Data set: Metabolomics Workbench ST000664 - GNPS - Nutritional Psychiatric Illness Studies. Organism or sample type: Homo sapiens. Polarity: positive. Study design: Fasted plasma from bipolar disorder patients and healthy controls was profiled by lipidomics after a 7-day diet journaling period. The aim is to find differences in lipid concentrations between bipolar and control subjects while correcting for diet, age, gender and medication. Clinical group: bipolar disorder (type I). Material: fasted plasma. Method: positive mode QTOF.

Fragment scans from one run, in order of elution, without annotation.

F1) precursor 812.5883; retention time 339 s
184.0735|14
627.5251|2
752.5189|2
754.5374|100
812.5856|29

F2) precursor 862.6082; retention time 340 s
184.0727|12
804.5519|100
862.6040|18

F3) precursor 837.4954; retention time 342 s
146.9824|1
184.0712|3
339.2888|1
410.1895|1
491.2838|2
569.4553|6
577.5170|15
643.3033|4
651.5353|1
652.5415|10
693.4453|11
752.5159|64
777.4703|1
778.5540|1
779.5388|11
779.5915|1
785.5179|1
793.4906|4
793.5150|2
793.5483|1
802.5148|1
837.4998|100

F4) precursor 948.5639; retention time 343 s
184.0719|10
361.2738|2
502.2915|1
695.4443|3
752.0854|3
752.5383|1
753.5143|3
753.5743|2
754.4832|3
754.5369|100
776.4977|1
780.5566|2
802.5710|2
806.5159|2
888.4368|5
888.5236|2
904.4586|2
948.5524|36

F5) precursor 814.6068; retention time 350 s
184.0741|14
631.4683|1
754.1408|1
755.4665|2
756.5521|100
814.6009|18

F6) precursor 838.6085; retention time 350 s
184.0742|13
780.5524|100
838.6065|15

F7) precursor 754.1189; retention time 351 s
86.0971|8
125.0006|7
184.0737|100
185.0741|8
502.4985|11
542.4795|5
542.4973|6
543.4744|9
620.4747|9
666.4676|8
667.5123|9
668.4691|7
668.5087|8
685.5496|5
703.5599|9
703.5894|15
704.5737|34
705.5898|18
725.5580|41
726.5355|15
726.5749|29
727.5588|22

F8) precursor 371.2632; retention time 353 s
67.0573|1
69.0751|1
86.0939|3
93.0680|1
104.1081|5
118.9166|2
118.9208|3
135.9258|1
136.9342|2
162.9473|34
163.9548|2
166.0669|4
180.9532|7
184.0737|2
195.0382|11
222.0164|8
264.2707|20
266.1497|6
294.2189|1
354.3640|3
362.2590|32
371.2676|100

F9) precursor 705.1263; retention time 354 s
86.0978|2
125.0003|4
184.0737|100
185.0769|26
186.0775|5
686.5630|3
687.5735|1
702.3268|1

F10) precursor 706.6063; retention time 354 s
125.0000|3
184.0735|100
185.0766|46
186.0782|38
187.0806|6
688.5776|6
704.3208|3

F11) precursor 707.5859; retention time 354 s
86.0982|1
125.0007|1
184.0712|20
185.0754|10
186.0768|11
187.0819|2
188.0814|1
689.5808|1
705.3307|1
707.5849|100

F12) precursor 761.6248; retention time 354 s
184.0738|30
703.5745|100
761.6238|16

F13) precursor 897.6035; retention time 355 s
184.0738|19
685.5643|1
703.5751|100
897.6019|20

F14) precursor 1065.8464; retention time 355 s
184.0740|16
542.4992|3
666.4786|18
666.5256|1
685.5587|5
701.3196|2
703.5710|100
704.5726|11
725.5620|68
726.5658|2
1065.8442|22

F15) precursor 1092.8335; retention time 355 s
184.0738|19
185.0803|4
542.4737|5
621.9598|3
666.4724|8
667.4809|11
703.5802|100
704.5526|21
704.5762|62
725.5529|71
726.5599|30
756.5225|11
756.5668|5
757.5471|5
778.5566|8
779.5450|5
780.5344|13
808.5476|4
897.5978|11
898.5847|8
898.6306|6
1092.8444|32

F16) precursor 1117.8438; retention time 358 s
184.0740|22
542.4935|5
666.4875|15
667.4805|4
703.5817|48
704.5769|27
725.5544|81
726.5577|38
728.5374|13
744.5567|4
745.5471|5
782.5607|19
804.5448|10
804.5842|4
805.5471|8
805.5598|5
806.5524|4
806.5816|8
807.5580|5
828.5386|5
828.5726|4
1117.8402|100

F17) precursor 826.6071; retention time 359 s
184.0731|15
768.5505|100
826.5958|32

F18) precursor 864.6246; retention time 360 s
184.0738|11
806.5665|100
846.6127|1
864.6180|18

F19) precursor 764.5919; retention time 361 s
184.0742|20
337.2722|3
623.5017|37
706.5384|100

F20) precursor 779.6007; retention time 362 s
146.9828|7
184.0739|35
185.0787|4
574.4889|13
595.4737|11
596.4733|82
719.4688|5
720.4600|100
752.5720|6
758.5579|4

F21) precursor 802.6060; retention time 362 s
184.0739|16
219.1751|5
220.1784|2
619.4635|9
743.4597|8
744.5535|100

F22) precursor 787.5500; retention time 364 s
184.0739|44
185.0770|1
478.3258|1
528.5093|1
623.5089|1
646.4891|3
711.5876|1
727.5670|8
729.5867|100
744.4589|2
754.5291|1
776.5819|1

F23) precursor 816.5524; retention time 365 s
146.9819|1
184.0737|5
611.4996|1
627.5305|4
630.5513|1
631.5528|2
633.4849|12
675.5216|1
756.5370|1
757.4743|13
757.5500|1
758.5601|14
763.4601|1
782.5483|1
804.5444|2
816.5546|100

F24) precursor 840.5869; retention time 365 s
184.0743|12
655.5564|3
782.5681|100

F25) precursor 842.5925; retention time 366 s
184.0750|11
185.0766|2
783.5686|13
784.5715|100

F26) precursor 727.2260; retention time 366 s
146.9808|3
184.0723|3
522.5233|3
544.5032|46
586.4702|2
586.4996|2
667.4699|3
668.4941|100
725.2392|2

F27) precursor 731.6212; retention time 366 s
125.0005|2
184.0736|100
185.0766|29
186.0776|13
713.5822|3
729.2423|2

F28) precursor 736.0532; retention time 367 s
86.0968|5
87.0978|2
124.9994|4
184.0723|100
185.0780|41
186.0786|28
187.0795|8
528.5316|8
546.5060|3
732.5408|4
736.0598|28

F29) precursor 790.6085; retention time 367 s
184.0734|18
369.3515|9
404.3885|4
649.5143|1
732.5521|100
790.6026|17

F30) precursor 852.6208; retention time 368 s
184.0743|13
550.3463|1
623.5172|3
754.5338|1
794.5719|100
806.5493|2
807.5557|2
807.5839|4
852.6165|31

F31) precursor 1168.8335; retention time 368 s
184.0714|22
666.4816|9
703.5757|23
725.5222|5
725.5546|24
725.5796|31
732.5032|5
732.5548|23
732.5805|17
751.5707|19
754.5247|9
777.5745|19
806.5308|15
806.5657|66
806.6009|44
807.5440|15
828.4861|5
828.5410|33
828.5599|15
828.5864|25
1168.8312|100

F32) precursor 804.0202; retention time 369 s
86.0958|2
146.9856|1
184.0723|45
185.0846|8
491.2472|4
572.4734|2
599.4982|11
603.5505|3
621.4667|16
745.4370|3
745.4729|11
745.5237|8
745.5738|5
782.5692|71
782.6216|2
783.5806|100
784.5311|2
784.5641|10
784.5869|35
801.9869|2

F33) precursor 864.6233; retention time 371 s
184.0741|12
803.9766|1
806.5665|100
864.6207|12

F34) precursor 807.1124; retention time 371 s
86.0981|4
125.0005|8
166.0630|2
184.0739|100
184.9632|2
185.0764|13
496.3383|2
550.3303|1
803.9786|5
804.9803|5

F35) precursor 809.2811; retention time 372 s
125.0006|3
184.0741|100
185.0772|29
186.0783|15
794.5697|2
806.5660|2
806.9846|6

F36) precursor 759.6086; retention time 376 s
60.0838|1
86.0987|5
104.1084|1
125.0007|11
166.0636|2
184.0735|100
184.8518|5
184.8656|3
184.9637|7
185.0759|38
478.3271|1
479.3294|2
496.3392|4
497.3432|6
502.3286|2
503.3289|3
576.5048|4
757.1409|21

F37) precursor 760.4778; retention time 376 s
86.0980|3
125.0004|8
166.0628|1
184.0737|100
184.9628|2
185.0766|53
186.0782|31
497.3408|3
498.3457|2
577.5114|2
758.1409|13

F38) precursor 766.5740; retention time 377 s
184.0736|31
579.5237|2
580.5351|2
581.5399|11
623.5070|5
624.5060|8
625.5101|54
758.5690|77
760.5734|1
764.1236|1
766.5645|100

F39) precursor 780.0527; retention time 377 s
146.9813|1
184.0736|46
185.0755|7
186.0783|1
575.5086|1
597.4816|10
721.4787|13
757.1304|1
758.5658|71
759.5717|100
760.5735|52
761.5684|2
780.0555|1

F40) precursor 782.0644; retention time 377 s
86.0977|3
125.0007|8
166.0633|1
184.0740|100
184.8503|2
184.9636|5
185.1696|1
478.3320|2
496.3380|5
526.3287|2
599.5033|2
758.5743|2
759.5768|2
780.0630|15
780.5516|2

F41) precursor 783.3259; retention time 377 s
86.0975|3
125.0003|8
166.0633|1
184.0735|100
184.9630|4
185.0763|34
496.3372|3
497.3429|3
527.3321|1
781.0615|14

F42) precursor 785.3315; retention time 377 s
184.0738|100
185.0769|39
186.0774|26
187.0821|3
783.0554|3

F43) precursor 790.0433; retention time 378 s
184.0723|9
343.1942|1
478.3319|10
479.3441|1
502.3276|8
503.3439|2
526.3230|6
527.3256|1
527.3398|1
575.4993|1
575.5186|2
576.5035|2
649.5153|6
649.5510|1
661.4264|3
661.9163|4
737.4275|2
758.5606|3
762.4432|2
783.5719|2
786.4584|1
790.0428|100

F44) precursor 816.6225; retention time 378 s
184.0735|15
758.5687|100
816.6184|17

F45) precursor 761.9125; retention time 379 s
86.0977|2
125.0006|4
184.0739|100
185.0769|48
186.0782|35
187.0807|5
759.1362|6

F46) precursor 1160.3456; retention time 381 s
184.0730|15
185.0807|1
496.3396|2
597.4854|5
621.4901|2
721.4761|9
722.4809|4
745.4535|2
745.4789|3
758.5690|73
759.5693|14
760.5934|3
772.5765|1
780.5475|100
781.5479|18
782.5649|33
783.5668|2
804.5507|42
805.5463|3
805.5773|3
808.5845|13
1160.3290|30

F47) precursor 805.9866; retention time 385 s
86.0973|1
125.0007|3
146.9823|2
184.0736|100
185.0764|5
186.0772|1
601.5204|5
622.4745|1
623.5011|22
746.4862|1
746.5824|2
747.4904|28
747.5687|25
748.5816|1
758.5812|1
759.5679|2
780.5442|2
784.5841|72
785.5876|86
786.5886|25
803.9658|1

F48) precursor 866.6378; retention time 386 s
184.0739|11
808.5842|100
866.6365|17

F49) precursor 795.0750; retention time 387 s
184.0737|64
579.5356|60
580.5447|12
605.5507|17
606.5435|14
606.5716|10
623.4964|11
747.5027|12
758.5711|11
759.5851|12
780.5438|15
781.5556|16
782.5456|9
782.5779|16
783.5754|12
784.5826|100
785.5908|71
786.5925|74
787.5747|21
787.6053|22
790.5590|10
795.0715|11

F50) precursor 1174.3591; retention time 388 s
184.0745|9
721.4875|2
746.5748|28
747.4946|1
747.5850|4
748.5692|2
758.5677|17
759.5688|3
760.5868|1
780.5511|18
781.5582|2
782.5785|5
783.5851|2
784.5864|100
785.5922|13
786.6120|1
806.5690|32
807.5466|2
807.5809|4
808.5774|3
809.5788|2
1174.3452|17

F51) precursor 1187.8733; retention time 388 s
184.0743|9
623.4996|2
624.5131|1
747.4952|7
747.5817|1
748.4986|3
758.5715|4
759.5817|2
772.5685|1
772.6006|3
773.5789|2
782.5645|4
783.5796|2
784.5840|100
785.5839|44
786.5963|5
806.5651|92
807.5665|52
808.5800|24
809.5670|2
809.5986|3
1187.8677|34

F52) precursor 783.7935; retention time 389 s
125.0002|3
184.0741|100
185.0767|15
781.0599|4

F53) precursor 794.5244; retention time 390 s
124.9993|1
184.0734|57
185.0763|10
186.0796|3
605.5487|17
611.4926|3
625.5150|1
653.5440|9
735.4927|3
777.5599|2
782.5704|3
784.5794|55
785.5865|100
786.5889|87
787.5923|28

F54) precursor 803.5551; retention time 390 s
184.0730|8
478.3280|8
502.3303|2
503.3063|1
504.3406|3
528.3461|12
529.3525|1
601.5224|6
650.4189|1
675.4421|4
690.2663|1
763.4404|2
763.4824|1
772.4914|1
784.5873|7
785.5718|1
786.5812|2
786.6081|2
787.6261|1
796.5812|1
800.9587|1
803.5585|100

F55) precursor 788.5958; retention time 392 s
184.0732|10
185.0761|5
186.0766|5
187.0806|1
603.5291|1
605.4985|2
647.4998|1
729.4799|11
773.5824|1
774.5965|1
785.5834|1
786.5870|1
788.5906|100

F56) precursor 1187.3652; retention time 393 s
184.0727|10
747.4996|4
754.6016|4
758.5635|7
759.5817|6
766.5698|24
767.5703|4
772.5859|27
782.5431|5
782.5764|5
784.5829|100
785.5584|4
785.5893|17
797.5861|5
806.5690|55
807.5565|4
807.5795|4
808.5799|20
808.6265|4
809.5869|6
832.5939|4
1187.3507|72

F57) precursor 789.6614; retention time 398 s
184.0732|36
604.5372|2
606.4930|4
648.5046|1
729.4896|2
730.4868|20
731.6017|100
746.4816|1
756.5500|1
771.6316|2
772.5838|3
784.5801|2
784.6133|1

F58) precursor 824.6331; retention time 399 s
184.0736|24
185.0761|2
766.5724|100

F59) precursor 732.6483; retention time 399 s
86.0980|2
125.0011|4
184.0749|100
185.0775|26
714.5961|7
730.2638|4

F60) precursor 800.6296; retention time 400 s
184.0742|27
185.0758|3
186.0784|1
742.5745|100
760.5846|1
768.5815|2
772.5871|2
773.5862|2
